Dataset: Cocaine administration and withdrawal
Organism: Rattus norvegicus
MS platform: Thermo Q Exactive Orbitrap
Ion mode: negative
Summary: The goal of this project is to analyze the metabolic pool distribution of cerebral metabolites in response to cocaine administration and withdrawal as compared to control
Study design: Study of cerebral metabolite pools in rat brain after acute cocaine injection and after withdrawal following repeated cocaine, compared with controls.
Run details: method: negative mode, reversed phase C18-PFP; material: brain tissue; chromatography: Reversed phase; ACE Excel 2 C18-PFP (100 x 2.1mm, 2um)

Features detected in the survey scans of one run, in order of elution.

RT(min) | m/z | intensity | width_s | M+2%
0.55 | 304.1 | 4.2e4 | 2 | 6
0.58 | 289.1 | 5.6e4 | 5 | -
0.58 | 103.0 | 4.9e4 | 3 | -
0.58 | 147.0 | 1.2e6 | 2 | 1
0.58 | 117.0 | 4.3e5 | 2 | 1
0.58 | 259.1 | 2.1e5 | 3 | -
0.58 | 356.9 | 2.1e5 | 2 | -
0.58 | 129.0 | 1.8e5 | 2 | -
0.58 | 133.0 | 1.4e5 | 3 | -
0.58 | 464.6 | 1.2e5 | 2 | 3
0.58 | 440.7 | 1.2e5 | 2 | 3
0.58 | 528.7 | 5.8e4 | 2 | -
0.58 | 115.0 | 4.3e4 | 3 | -
0.59 | 97.0 | 8.9e5 | 2 | 3
0.59 | 171.0 | 7.5e5 | 3 | -
0.59 | 269.0 | 6.8e5 | 2 | -
0.59 | 366.8 | 5.8e5 | 2 | 4
0.59 | 292.9 | 5.6e5 | 2 | -
0.59 | 390.7 | 1.9e5 | 2 | -
0.59 | 343.0 | 1.8e5 | 2 | -
0.59 | 145.0 | 1.4e5 | 2 | -
0.59 | 454.8 | 1.3e5 | 2 | -
0.59 | 495.7 | 7.6e4 | 2 | -
0.59 | 471.9 | 6.8e4 | 2 | -
0.59 | 387.0 | 6.5e4 | 2 | -
0.59 | 131.1 | 5.4e4 | 2 | -
0.59 | 177.0 | 4.3e4 | 2 | -
0.59 | 87.0 | 4.2e4 | 3 | -
0.60 | 397.9 | 1.5e5 | 2 | -
0.60 | 300.1 | 1.4e5 | 3 | -
0.60 | 430.9 | 1.3e5 | 3 | -
0.60 | 174.1 | 1.1e5 | 3 | -
0.60 | 188.1 | 9.8e4 | 2 | -
0.60 | 531.7 | 8.4e4 | 2 | -
0.60 | 161.1 | 4.3e4 | 2 | -
0.60 | 505.0 | 4.1e4 | 3 | -
0.60 | 238.0 | 1.7e5 | 2 | -
0.60 | 280.1 | 5.2e4 | 2 | -
0.60 | 573.8 | 5.1e4 | 1 | -
0.60 | 175.1 | 4.8e4 | 2 | -
0.60 | 812.7 | 4.4e4 | 3 | -
0.60 | 574.8 | 4.1e4 | 2 | -
0.61 | 146.0 | 2.4e6 | 2 | -
0.61 | 244.0 | 4.9e5 | 2 | -
0.61 | 140.0 | 2.6e5 | 2 | -
0.61 | 258.0 | 2.2e5 | 2 | -
0.61 | 132.0 | 1.8e5 | 2 | -
0.61 | 102.0 | 1.4e5 | 2 | -
0.61 | 157.0 | 1.3e5 | 2 | 14
0.61 | 426.9 | 1.0e5 | 2 | -
0.61 | 469.9 | 8.4e4 | 4 | -
0.61 | 518.9 | 7.3e4 | 2 | -
0.61 | 475.8 | 7.2e4 | 2 | -
0.61 | 561.8 | 6.0e4 | 2 | -
0.61 | 421.0 | 4.8e4 | 2 | -
0.62 | 333.1 | 2.6e6 | 2 | 3
0.62 | 329.0 | 1.7e5 | 2 | -
0.62 | 218.0 | 1.4e5 | 2 | -
0.62 | 287.0 | 1.2e5 | 2 | -
0.62 | 128.1 | 7.6e4 | 2 | -
0.62 | 399.1 | 7.4e4 | 4 | -
0.62 | 281.1 | 6.7e4 | 2 | -
0.62 | 193.0 | 5.3e4 | 2 | -
0.62 | 257.4 | 5.2e4 | 2 | -
0.62 | 323.1 | 5.2e4 | 2 | -
0.62 | 220.1 | 5.0e4 | 2 | -
0.62 | 667.0 | 4.0e4 | 2 | -
0.62 | 364.9 | 4.0e4 | 2 | -
0.62 | 195.0 | 1.5e6 | 2 | 2
0.62 | 165.1 | 2.4e5 | 2 | -
0.62 | 315.1 | 4.9e4 | 2 | -
0.63 | 135.0 | 1.6e5 | 2 | -
0.63 | 606.1 | 5.3e4 | 2 | -
0.63 | 309.1 | 4.1e4 | 2 | -
0.64 | 271.1 | 4.1e4 | 2 | -
0.64 | 104.0 | 2.1e5 | 2 | -
0.64 | 245.0 | 2.0e5 | 2 | 13
0.64 | 131.1 | 8.6e4 | 3 | -
0.64 | 236.1 | 8.2e4 | 2 | -
0.64 | 335.9 | 6.1e4 | 2 | -
0.64 | 313.9 | 5.9e4 | 2 | -
0.64 | 208.0 | 5.3e4 | 2 | -
0.64 | 224.0 | 5.1e4 | 3 | -
0.64 | 266.2 | 4.9e4 | 2 | -
0.64 | 361.0 | 4.5e4 | 4 | -
0.65 | 214.1 | 8.9e5 | 2 | 3
0.65 | 89.0 | 8.3e5 | 3 | -
0.65 | 124.0 | 5.1e5 | 3 | 6
0.65 | 88.0 | 2.7e5 | 2 | -
0.65 | 145.1 | 1.9e5 | 3 | -
0.65 | 284.1 | 1.0e5 | 2 | -
0.65 | 311.0 | 9.5e4 | 2 | 26
0.65 | 291.2 | 6.1e4 | 2 | -
0.65 | 228.9 | 5.9e4 | 2 | -
0.65 | 466.9 | 4.5e4 | 2 | -
0.65 | 382.9 | 4.5e4 | 2 | -
0.65 | 804.9 | 3.9e4 | 3 | -
0.66 | 118.0 | 5.5e5 | 2 | -
0.66 | 393.9 | 1.2e5 | 3 | -
0.66 | 401.0 | 1.1e5 | 2 | -
0.66 | 304.1 | 9.5e4 | 2 | -
0.66 | 269.1 | 7.1e4 | 2 | -
0.66 | 276.2 | 6.9e4 | 2 | -
0.66 | 252.1 | 4.8e4 | 4 | -
0.66 | 298.1 | 3.7e5 | 2 | -
0.66 | 305.1 | 2.7e5 | 2 | 15
0.66 | 161.0 | 1.9e5 | 4 | -
0.66 | 268.1 | 1.0e5 | 2 | -
0.66 | 318.0 | 9.1e4 | 3 | -
0.66 | 286.1 | 8.1e4 | 2 | -
0.66 | 275.2 | 6.1e4 | 2 | -
0.66 | 381.1 | 5.6e4 | 2 | -
0.66 | 105.1 | 4.8e4 | 4 | -
0.66 | 317.4 | 4.5e4 | 2 | -
0.66 | 382.1 | 4.1e4 | 3 | -
0.67 | 179.0 | 2.3e6 | 2 | 4
0.67 | 186.1 | 9.7e5 | 2 | -
0.67 | 366.1 | 4.9e5 | 2 | 10
0.67 | 185.1 | 3.7e5 | 2 | -
0.67 | 359.0 | 3.4e5 | 2 | -
0.67 | 325.0 | 2.6e5 | 2 | 12
0.67 | 373.1 | 2.0e5 | 4 | -
0.67 | 119.0 | 2.0e5 | 2 | 8
0.67 | 332.2 | 1.6e5 | 3 | -
0.67 | 101.0 | 1.5e5 | 3 | -
0.67 | 184.2 | 1.2e5 | 2 | -
0.67 | 113.1 | 1.0e5 | 2 | -
0.67 | 225.0 | 9.4e4 | 2 | -
0.67 | 372.2 | 9.4e4 | 3 | -
0.67 | 117.0 | 9.0e4 | 3 | -
0.67 | 404.0 | 8.1e4 | 2 | 24
0.67 | 143.0 | 8.1e4 | 2 | -
0.67 | 435.9 | 7.7e4 | 2 | 30
0.67 | 93.1 | 7.5e4 | 2 | -
0.67 | 263.0 | 7.0e4 | 2 | -
0.67 | 260.9 | 6.6e4 | 3 | -
0.67 | 232.1 | 6.6e4 | 2 | -
0.67 | 403.0 | 5.6e4 | 3 | -
0.67 | 388.1 | 5.2e4 | 2 | -
0.67 | 90.0 | 5.1e4 | 3 | -
0.67 | 149.1 | 4.6e4 | 2 | -
0.67 | 270.0 | 4.3e4 | 2 | -
0.68 | 344.1 | 2.6e5 | 2 | -
0.68 | 351.1 | 1.4e5 | 2 | -
0.68 | 365.2 | 1.4e5 | 2 | -
0.68 | 279.0 | 9.7e4 | 2 | -
0.68 | 397.0 | 7.7e4 | 2 | -
0.68 | 222.1 | 4.8e4 | 4 | -
0.68 | 250.1 | 4.7e4 | 4 | -
0.68 | 87.0 | 2.8e5 | 2 | -
0.68 | 164.1 | 2.2e5 | 2 | -
0.68 | 308.1 | 1.7e5 | 2 | -
0.68 | 315.1 | 9.5e4 | 2 | -
0.68 | 353.1 | 8.6e4 | 2 | -
0.68 | 376.1 | 7.5e4 | 2 | -
0.68 | 350.2 | 4.6e4 | 4 | -
0.69 | 128.0 | 2.9e5 | 2 | -
0.69 | 155.1 | 1.4e5 | 2 | -
0.69 | 347.0 | 9.5e4 | 2 | -
0.69 | 267.0 | 7.3e4 | 4 | -
0.69 | 354.0 | 7.1e4 | 2 | -
0.69 | 379.0 | 6.1e4 | 2 | -
0.69 | 385.1 | 5.9e4 | 2 | -
0.69 | 251.0 | 4.5e4 | 2 | -
0.70 | 173.1 | 2.5e5 | 5 | -
0.70 | 357.1 | 1.8e5 | 2 | -
0.70 | 714.8 | 6.3e4 | 2 | -
0.70 | 547.0 | 4.0e4 | 2 | -
0.70 | 167.0 | 4.6e6 | 2 | 1
0.70 | 335.0 | 1.8e6 | 2 | 2
0.70 | 669.9 | 5.7e4 | 2 | -
0.70 | 524.7 | 4.1e4 | 2 | -
0.71 | 221.1 | 4.0e4 | 4 | -
0.72 | 91.0 | 2.7e6 | 3 | -
0.72 | 135.0 | 5.5e5 | 3 | 5
0.72 | 154.0 | 5.3e5 | 3 | -
0.72 | 341.0 | 4.6e5 | 3 | -
0.72 | 509.0 | 3.4e5 | 3 | -
0.72 | 183.1 | 1.0e5 | 2 | -
0.72 | 515.2 | 8.8e4 | 3 | -
0.72 | 321.9 | 6.9e4 | 2 | -
0.72 | 438.0 | 6.1e4 | 2 | 8
0.72 | 779.8 | 5.8e4 | 2 | -
0.72 | 387.0 | 4.2e4 | 5 | -
0.72 | 496.1 | 1.7e5 | 3 | 5
0.72 | 683.0 | 1.3e5 | 3 | 5
0.72 | 612.0 | 8.2e4 | 2 | -
0.72 | 323.1 | 4.7e4 | 3 | -
0.73 | 114.0 | 4.6e5 | 2 | -
0.74 | 375.0 | 9.6e4 | 2 | -
0.75 | 166.0 | 4.4e4 | 2 | -
0.75 | 158.1 | 4.1e4 | 2 | -
0.77 | 408.0 | 8.4e4 | 3 | 5
0.78 | 507.0 | 1.8e5 | 2 | 6
0.79 | 253.1 | 1.4e6 | 3 | 3
0.79 | 427.1 | 1.2e5 | 2 | 4
0.79 | 299.0 | 5.1e4 | 3 | 9
0.81 | 503.1 | 2.0e6 | 2 | 5
0.81 | 677.1 | 1.7e5 | 2 | 8
0.81 | 341.0 | 7.8e4 | 2 | -
